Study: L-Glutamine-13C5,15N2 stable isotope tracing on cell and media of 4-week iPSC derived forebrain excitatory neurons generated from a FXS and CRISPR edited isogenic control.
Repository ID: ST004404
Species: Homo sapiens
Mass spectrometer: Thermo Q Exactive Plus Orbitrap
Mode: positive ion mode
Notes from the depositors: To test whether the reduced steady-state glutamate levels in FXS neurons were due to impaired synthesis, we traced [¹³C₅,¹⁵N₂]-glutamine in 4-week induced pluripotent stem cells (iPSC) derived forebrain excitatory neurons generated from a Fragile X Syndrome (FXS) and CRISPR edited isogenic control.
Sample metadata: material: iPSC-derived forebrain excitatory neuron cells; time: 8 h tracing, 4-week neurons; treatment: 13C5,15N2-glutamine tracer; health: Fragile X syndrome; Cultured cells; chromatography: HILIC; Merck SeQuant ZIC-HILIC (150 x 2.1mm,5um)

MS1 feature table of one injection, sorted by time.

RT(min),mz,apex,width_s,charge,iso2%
2.22,95.086,2.4e5,19,-,-
2.22,434.210,2.3e5,9,-,-
2.22,422.174,2.3e5,9,-,-
2.22,91.054,2.2e5,13,-,-
2.22,713.169,2.1e5,9,-,-
2.22,505.211,2.0e5,6,-,-
2.22,366.148,1.8e5,10,-,-
2.22,460.311,1.6e5,9,-,-
2.22,115.076,1.5e5,14,-,-
2.22,183.102,1.2e5,29,-,-
2.22,490.244,1.2e5,16,-,-
2.22,336.201,1.2e5,17,-,-
2.22,735.150,1.1e5,6,-,-
2.22,290.160,1.1e5,10,-,-
2.22,83.776,8.6e4,6,-,-
2.22,141.077,8.5e4,37,-,-
2.22,248.128,6.4e4,6,-,-
2.22,133.101,6.1e4,10,-,-
2.22,74.080,5.7e4,26,-,-
2.25,379.070,5.5e5,14,1,-
2.25,123.081,5.4e5,16,-,-
2.25,372.259,4.3e5,10,1,-
2.25,97.065,2.5e5,17,-,-
2.25,169.086,1.5e5,13,-,-
2.25,101.060,1.3e5,22,-,-
2.25,445.186,1.2e5,9,-,-
2.25,342.249,9.7e4,7,-,-
2.25,169.122,8.7e4,14,-,-
2.25,159.157,8.5e4,30,-,-
2.25,191.128,8.3e4,10,-,-
2.25,125.060,8.1e4,9,-,-
2.25,663.453,7.6e4,19,-,-
2.25,364.233,7.6e4,17,-,-
2.25,186.222,6.0e4,14,-,-
2.27,273.091,2.5e5,14,1,-
2.27,353.048,1.5e5,9,-,-
2.27,352.233,1.5e5,10,-,-
2.27,155.107,1.3e5,26,-,-
2.27,395.044,1.1e5,11,-,-
2.27,446.296,9.8e4,6,-,-
2.27,96.056,6.8e4,9,-,-
2.30,360.202,6.9e5,9,1,-
2.30,144.102,2.7e5,14,-,-
2.30,328.233,2.6e5,7,-,-
2.30,476.307,1.4e5,9,-,-
2.30,311.206,1.4e5,9,-,-
2.30,150.091,1.2e5,9,-,-
2.30,230.175,1.0e5,13,-,-
2.30,760.221,8.8e4,22,-,-
2.30,520.333,7.1e4,6,-,-
2.30,272.258,6.3e4,17,-,-
2.30,111.067,5.0e4,9,-,-
2.30,161.082,4.9e4,7,-,-
2.32,331.109,1.7e5,9,-,-
2.32,402.270,1.6e5,10,-,-
2.32,267.180,7.2e4,9,-,-
2.34,244.191,1.0e6,9,1,-
2.34,358.244,3.9e5,9,-,-
2.34,432.280,2.4e5,9,-,-
2.34,266.173,2.0e5,6,-,-
2.34,209.139,1.7e5,10,-,-
2.34,289.249,1.1e5,7,-,-
2.34,198.185,1.0e5,7,-,-
2.34,208.170,6.6e4,23,-,-
2.37,128.954,4.7e5,12,-,-
2.37,417.154,3.9e5,9,1,-
2.37,388.254,3.9e5,9,-,-
2.37,314.217,3.0e5,9,-,-
2.37,193.144,2.7e5,12,-,-
2.37,297.191,2.1e5,10,-,-
2.37,206.058,1.7e5,9,-,-
2.37,190.090,9.0e4,6,-,-
2.37,122.097,8.4e4,108,-,-
2.37,405.199,6.6e4,9,-,-
2.39,309.148,5.8e5,9,-,-
2.39,462.212,5.7e5,7,1,-
2.39,165.031,4.8e5,9,-,-
2.39,434.181,3.1e5,9,-,-
2.39,171.186,2.3e5,27,-,-
2.39,439.136,1.9e5,7,-,-
2.39,200.128,1.8e5,16,-,-
2.39,182.058,1.7e5,7,-,-
2.39,265.112,1.3e5,20,-,-
2.39,285.124,1.2e5,14,-,-
2.39,455.110,9.1e4,6,-,-
2.39,235.081,7.4e4,12,-,-
2.39,154.123,6.6e4,55,-,-
2.39,167.118,6.4e4,7,-,-
2.39,284.961,6.4e4,7,-,-
2.39,71.061,5.5e4,17,-,-
2.42,115.087,7.1e5,132,-,-
2.42,344.228,6.1e5,9,-,-
2.42,408.160,2.9e5,9,-,-
2.42,317.150,2.7e5,7,-,-
2.42,251.139,1.8e5,10,-,-
2.42,187.144,1.7e5,16,-,-
2.42,253.165,1.2e5,9,-,-
2.42,327.201,1.2e5,7,-,-
2.42,165.113,9.8e4,49,-,-
2.42,274.165,9.4e4,9,-,-
2.42,261.121,7.1e4,16,-,-
2.42,232.118,6.9e4,14,-,-
2.44,691.187,7.1e5,6,-,-
2.44,184.061,6.7e5,7,-,-
2.44,283.175,5.2e5,7,-,-
2.44,300.202,5.1e5,7,-,-
2.44,478.162,4.7e5,6,-,-
2.44,186.113,3.7e5,27,-,-
2.44,396.159,2.5e5,9,-,-
2.44,212.165,2.1e5,7,-,-
2.44,216.160,7.0e4,10,-,-
2.47,180.102,9.2e5,9,-,-
2.47,265.130,7.3e5,9,-,-
2.47,274.107,4.2e5,6,-,-
2.47,628.254,3.7e5,6,1,-
2.47,488.183,3.4e5,6,-,-
2.47,279.134,3.0e5,7,-,-
2.47,460.218,2.4e5,7,-,-
2.47,232.097,2.1e5,6,-,-
2.47,158.118,1.9e5,22,-,-
2.47,453.343,1.8e5,9,-,-
2.47,204.123,1.6e5,7,-,-
2.47,297.102,1.6e5,7,-,-
2.47,281.150,1.5e5,7,-,-
2.47,251.131,1.2e5,6,-,-
2.47,197.129,1.1e5,27,-,-
2.47,325.122,1.1e5,13,-,-
2.47,230.139,9.9e4,16,-,-
2.47,221.170,8.0e4,13,-,-
2.49,240.123,1.0e6,7,1,-
2.49,283.165,8.4e5,7,1,-
2.49,360.134,6.3e5,6,1,-
2.49,261.069,6.0e5,7,-,-
2.49,550.162,5.2e5,6,1,-
2.49,198.113,5.1e5,10,-,-
2.49,500.185,4.8e5,7,-,-
2.49,611.161,4.8e5,9,1,-
2.49,402.212,4.3e5,7,-,-
2.49,174.149,2.8e5,10,-,-
2.49,340.259,2.6e5,9,-,-
2.49,256.175,2.4e5,7,-,-
2.49,614.239,1.8e5,6,-,-
2.49,172.097,1.8e5,69,-,-
2.49,238.107,1.4e5,9,-,-
2.49,664.159,1.3e5,6,-,-
2.49,201.160,1.2e5,26,-,-
2.49,145.076,1.1e5,13,-,-
2.49,619.143,1.1e5,17,-,-
2.49,229.119,9.7e4,23,-,-
2.49,133.086,9.5e4,24,-,-
2.49,211.108,7.0e4,13,-,-
2.49,166.123,6.0e4,13,-,-
2.51,497.159,6.0e5,14,1,-
2.51,282.115,5.1e5,10,2,-
2.51,452.185,4.4e5,10,-,-
2.51,91.055,2.7e5,42,-,-
2.51,541.166,1.8e5,13,-,-
2.51,128.791,1.5e5,10,-,-
2.51,338.124,1.5e5,11,-,-
2.51,228.123,9.7e4,36,-,-
2.51,184.133,9.1e4,22,-,-
2.51,89.060,8.0e4,37,-,-
2.51,212.128,7.4e4,32,-,-
2.51,210.113,6.9e4,13,-,-
2.51,170.129,5.8e4,14,-,-
2.54,306.124,3.1e5,14,1,-
2.54,444.137,1.8e5,10,-,-
2.54,140.107,1.5e5,13,-,-
2.54,212.091,1.2e5,16,-,-
2.54,736.277,1.1e5,20,-,-
2.54,329.063,8.5e4,23,-,-
2.54,217.064,8.1e4,7,-,-
2.54,563.222,7.7e4,10,-,-
2.54,183.113,5.6e4,20,-,-
2.56,188.128,5.2e5,39,-,-
2.56,115.095,2.5e5,17,-,-
2.56,748.239,2.5e5,32,-,-
2.56,142.123,2.5e5,37,-,-
2.56,515.202,2.0e5,10,-,-
2.56,274.129,1.0e5,22,-,-
2.56,173.071,9.8e4,23,-,-
2.56,330.191,9.2e4,10,-,-
2.56,134.118,7.3e4,33,-,-
2.56,120.066,5.6e4,19,-,-
2.58,758.259,1.9e5,22,1,-
2.58,162.082,1.6e5,9,-,-
2.58,272.186,9.6e4,26,-,-
2.58,726.256,8.3e4,43,-,-
2.58,832.239,8.1e4,39,-,-
2.58,120.102,7.8e4,36,-,-
2.58,140.038,7.5e4,35,-,-
2.58,220.043,7.2e4,11,-,-
2.58,163.112,6.8e4,19,-,-
2.58,91.095,6.7e4,19,-,-
2.58,182.118,6.3e4,19,-,-
2.58,268.142,5.6e4,11,-,-
2.58,103.132,5.4e4,7,-,-
2.61,400.102,7.2e5,42,1,-
2.61,144.048,1.6e5,16,-,-
2.61,142.061,1.5e5,13,-,-
2.61,105.045,1.4e5,69,-,-
2.61,178.086,1.0e5,39,-,-
2.61,160.097,1.0e5,17,-,-
2.61,194.037,9.9e4,13,-,-
2.61,281.107,8.2e4,16,-,-
2.61,328.296,8.1e4,27,-,-
2.61,231.149,7.0e4,19,-,-
2.61,186.222,5.3e4,36,-,-
2.63,130.065,1.5e5,17,-,-
2.63,198.053,1.5e5,14,-,-
2.63,749.242,9.1e4,17,-,-
2.63,203.082,7.0e4,13,-,-
2.63,167.118,7.0e4,32,-,-
2.66,194.081,4.2e5,32,-,-
2.66,208.097,7.3e4,23,-,-
2.66,130.098,6.1e4,14,-,-
2.66,127.039,5.5e4,10,-,-
2.68,559.134,3.0e5,33,1,-
2.68,251.160,2.4e5,33,-,-
2.68,222.053,2.1e5,14,-,-
2.68,122.060,1.7e5,19,-,-
2.68,159.157,8.4e4,26,-,-
2.68,235.080,5.5e4,7,-,-
2.68,612.183,4.7e4,10,-,-
2.70,181.026,3.5e5,16,-,-
2.70,124.076,1.6e5,24,-,-
2.70,132.081,1.3e5,17,-,-
2.70,286.958,8.2e4,10,-,-
2.70,204.102,6.3e4,30,-,-
2.70,212.085,6.2e4,29,-,-
2.70,162.112,6.2e4,19,-,-
2.70,89.055,4.5e4,22,-,-
2.73,242.284,2.9e5,23,1,-
2.73,210.076,2.3e5,20,-,-
2.73,249.135,1.3e5,27,-,-
2.73,144.928,1.0e5,27,-,-
2.73,135.092,9.4e4,63,-,-
2.73,160.087,8.0e4,6,-,-
2.73,84.064,7.7e4,49,-,-
2.73,133.105,5.5e4,30,-,-
2.73,139.061,4.6e4,11,-,-
2.75,138.091,2.5e5,19,-,-
2.75,161.092,6.7e4,19,-,-
2.75,234.185,5.3e4,22,-,-
2.78,214.099,7.1e4,29,-,-
2.78,169.076,6.5e4,11,-,-
2.78,180.138,5.8e4,20,-,-
2.78,184.133,5.2e4,13,-,-
2.78,560.470,4.7e4,14,-,-
2.78,154.061,4.6e4,16,-,-
2.80,338.146,6.0e5,24,1,-
2.80,183.076,3.7e5,14,-,-
2.80,191.180,5.8e4,17,-,-
2.80,228.145,5.8e4,22,-,-
2.82,226.107,2.0e5,39,-,-
2.82,168.123,9.7e4,22,-,-
2.82,74.098,8.7e4,29,-,-
2.82,758.221,6.9e4,36,-,-
2.82,125.038,5.5e4,16,-,-
2.82,269.211,5.5e4,7,-,-
2.82,106.066,5.3e4,16,-,-
2.82,113.082,4.9e4,19,-,-
2.85,150.055,4.6e5,17,-,-
2.85,190.050,2.6e5,33,-,-
2.85,196.097,1.4e5,23,-,-
2.85,321.087,8.1e4,17,-,-
2.85,575.107,6.8e4,17,-,-
2.85,343.306,4.9e4,10,-,-
2.87,128.954,2.6e5,29,-,-
2.87,360.134,5.8e4,11,-,-
2.87,88.051,5.2e4,17,-,-
2.90,147.055,2.1e5,17,-,-
2.90,182.081,1.2e5,17,-,-
2.90,359.094,7.5e4,31,-,-
2.90,105.074,5.3e4,7,-,-
2.90,230.139,5.1e4,13,-,-
2.90,130.106,4.7e4,12,-,-
2.92,206.139,8.3e5,24,1,-
2.92,175.087,1.6e5,23,-,-
2.92,209.103,9.7e4,23,-,-
2.92,170.129,4.7e4,13,-,-
2.92,176.082,4.4e4,14,-,-
2.92,89.108,4.2e4,9,-,-
2.94,156.113,4.3e4,11,-,-
2.97,224.114,6.9e5,16,1,-
2.97,161.071,5.6e5,16,-,-
2.97,220.010,1.3e5,22,-,-
2.97,154.072,1.2e5,19,-,-
2.97,398.232,8.1e4,148,-,-
2.97,196.108,5.6e4,17,-,-
2.97,286.958,4.1e4,7,-,-
2.99,181.108,7.9e5,21,1,-
2.99,175.058,2.2e5,23,-,-
2.99,120.056,8.0e4,32,-,-
2.99,81.070,5.5e4,7,-,-
2.99,206.067,5.4e4,10,-,-
2.99,211.108,4.9e4,7,-,-
2.99,339.264,4.7e4,11,-,-
2.99,258.170,4.3e4,19,-,-
3.02,246.134,2.1e5,30,-,-
3.02,103.131,6.8e4,29,-,-
3.02,172.170,5.7e4,33,-,-
3.02,195.088,5.1e4,11,-,-
3.04,539.147,1.9e5,31,-,-
3.04,262.129,6.4e4,19,-,-
3.04,159.077,6.0e4,27,-,-
3.04,218.103,5.8e4,14,-,-
3.04,298.097,4.7e4,7,-,-
3.06,110.097,7.8e4,96,-,-
3.06,168.102,6.6e4,33,-,-
3.06,550.628,6.3e4,32,-,-
3.09,157.170,5.9e5,33,-,-
3.09,250.107,8.9e4,32,-,-
3.09,141.085,6.4e4,7,-,-
3.11,234.134,7.4e5,29,1,-
3.11,279.091,7.2e5,20,1,-
3.11,216.123,4.7e5,34,-,-
3.11,184.133,7.6e4,17,-,-
3.13,358.091,4.2e5,41,-,-
3.13,452.185,2.2e5,20,-,-
3.13,269.150,2.0e5,40,-,-
3.13,399.027,1.3e5,21,-,-
3.13,155.107,8.1e4,20,-,-
3.13,208.133,7.1e4,67,-,-
3.13,663.453,7.0e4,39,-,-
3.13,326.280,4.5e4,13,-,-
3.16,425.138,8.3e5,24,1,-
3.16,74.061,6.3e5,33,-,-
3.16,123.069,2.2e5,13,-,-
3.16,123.011,2.2e5,9,-,-
3.16,161.092,6.5e4,10,-,-
3.16,213.094,6.5e4,10,-,-
3.16,212.165,6.3e4,9,-,-
3.16,123.081,6.1e4,14,-,-
3.18,100.113,1.0e6,96,-,-
3.18,123.063,2.6e5,13,-,-
3.18,134.071,2.1e5,96,-,-
3.18,120.048,1.7e5,17,-,-
3.18,182.093,1.2e5,72,-,-
3.18,74.080,1.1e5,40,-,-
3.18,189.066,1.0e5,29,-,-
3.18,207.124,1.0e5,79,-,-
3.18,150.077,7.2e4,56,-,-
3.18,175.108,5.9e4,13,-,-
3.18,223.169,5.2e4,10,-,-
3.21,284.197,1.9e5,50,-,-
3.21,218.175,1.8e5,21,-,-
3.21,96.056,1.4e5,73,-,-
3.21,82.066,1.3e5,106,-,-
3.21,150.066,1.3e5,56,-,-
3.21,76.076,1.2e5,43,-,-
3.21,236.129,1.1e5,24,-,-
3.21,205.108,1.1e5,66,-,-
3.21,176.118,8.7e4,21,-,-
3.21,222.110,7.2e4,11,-,-
3.21,236.164,7.1e4,29,-,-
3.21,75.058,5.8e4,14,-,-
3.21,126.075,5.8e4,30,-,-
3.23,119.061,6.5e5,16,-,-
3.23,79.042,2.8e5,16,-,-
3.23,128.107,2.4e5,31,-,-
3.23,84.056,2.0e5,99,-,-
3.23,167.085,1.8e5,7,-,-
3.23,315.112,1.6e5,24,-,-
3.23,220.108,1.5e5,23,-,-
3.23,147.063,1.4e5,16,-,-
3.23,121.076,1.3e5,86,-,-
3.23,220.097,9.3e4,16,-,-
3.23,125.090,8.9e4,74,-,-
3.23,158.173,7.1e4,19,-,-
3.23,222.122,6.1e4,13,-,-
3.25,80.050,9.7e5,14,1,-
3.25,96.045,3.9e5,20,-,-
3.25,170.118,3.1e5,53,-,-
3.25,138.055,2.8e5,16,-,-
3.25,116.107,2.5e5,135,-,-
3.25,105.045,2.1e5,43,-,-
3.25,179.093,2.1e5,100,-,-
3.25,611.160,1.6e5,20,-,-
3.25,204.087,1.1e5,17,-,-
3.25,191.179,8.7e4,79,-,-
3.25,181.097,8.6e4,116,-,-
3.25,218.103,7.7e4,83,-,-
3.25,708.511,7.2e4,37,-,-
3.25,146.154,7.0e4,57,-,-
3.25,453.343,6.8e4,31,-,-
3.25,206.067,6.6e4,33,-,-
3.28,595.187,9.9e5,17,1,9
3.28,118.087,7.5e5,222,1,-
3.28,174.112,3.9e5,29,-,-
3.28,237.135,3.1e5,19,-,-
3.28,123.046,2.6e5,11,-,-
3.28,123.099,2.3e5,16,-,-
3.28,167.086,2.2e5,14,-,-
3.28,167.100,1.8e5,6,-,-
3.28,193.109,1.6e5,103,-,-
3.28,140.071,1.4e5,20,-,-
3.28,178.098,1.4e5,50,-,-
3.28,235.119,1.4e5,13,-,-
3.28,189.114,1.2e5,84,-,-
